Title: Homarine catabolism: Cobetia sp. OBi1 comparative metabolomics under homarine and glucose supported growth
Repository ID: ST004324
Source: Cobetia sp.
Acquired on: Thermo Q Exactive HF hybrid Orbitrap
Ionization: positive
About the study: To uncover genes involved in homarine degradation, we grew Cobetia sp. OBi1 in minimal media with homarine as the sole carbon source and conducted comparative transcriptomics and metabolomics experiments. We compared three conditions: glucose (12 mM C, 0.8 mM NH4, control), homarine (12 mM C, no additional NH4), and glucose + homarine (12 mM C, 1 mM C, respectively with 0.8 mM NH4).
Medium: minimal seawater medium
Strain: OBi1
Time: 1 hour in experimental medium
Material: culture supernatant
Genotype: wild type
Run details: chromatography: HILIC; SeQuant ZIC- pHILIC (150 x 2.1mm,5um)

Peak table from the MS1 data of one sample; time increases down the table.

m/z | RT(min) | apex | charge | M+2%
162.103 | 6.75 | 2.3e4 | - | -
182.048 | 6.75 | 2.2e4 | - | -
189.135 | 6.75 | 2.0e4 | - | -
186.222 | 6.75 | 1.7e4 | - | -
210.197 | 6.77 | 2.5e4 | - | -
511.069 | 6.77 | 2.0e4 | - | -
241.004 | 6.77 | 1.8e4 | - | -
185.067 | 6.78 | 9.8e4 | - | -
315.301 | 6.78 | 5.5e4 | - | -
126.078 | 6.78 | 3.8e4 | - | -
167.093 | 6.78 | 2.8e4 | - | -
230.093 | 6.78 | 2.7e4 | - | -
407.050 | 6.78 | 2.2e4 | - | -
73.085 | 6.78 | 2.0e4 | - | -
167.082 | 6.78 | 1.9e4 | - | -
208.935 | 6.78 | 1.8e4 | - | -
255.044 | 6.80 | 7.9e4 | - | -
105.045 | 6.80 | 7.2e4 | - | -
211.108 | 6.80 | 3.2e4 | - | -
121.029 | 6.80 | 2.8e4 | - | -
297.022 | 6.80 | 2.4e4 | - | -
449.338 | 6.80 | 2.4e4 | - | -
154.087 | 6.80 | 2.3e4 | - | -
202.217 | 6.82 | 3.1e4 | - | -
244.118 | 6.82 | 2.3e4 | - | -
212.212 | 6.82 | 2.2e4 | - | -
227.212 | 6.83 | 2.8e4 | - | -
229.073 | 6.83 | 2.3e4 | - | -
118.052 | 6.85 | 8.2e4 | - | -
60.058 | 6.85 | 6.7e4 | - | -
143.083 | 6.85 | 2.5e4 | - | -
332.186 | 6.85 | 2.4e4 | - | -
226.211 | 6.85 | 2.1e4 | - | -
357.099 | 6.86 | 3.0e4 | - | -
71.050 | 6.86 | 2.5e4 | - | -
213.160 | 6.86 | 1.9e4 | - | -
91.042 | 6.88 | 2.4e4 | - | -
329.280 | 6.89 | 6.5e4 | - | -
371.327 | 6.91 | 4.3e4 | - | -
128.076 | 6.91 | 3.2e4 | - | -
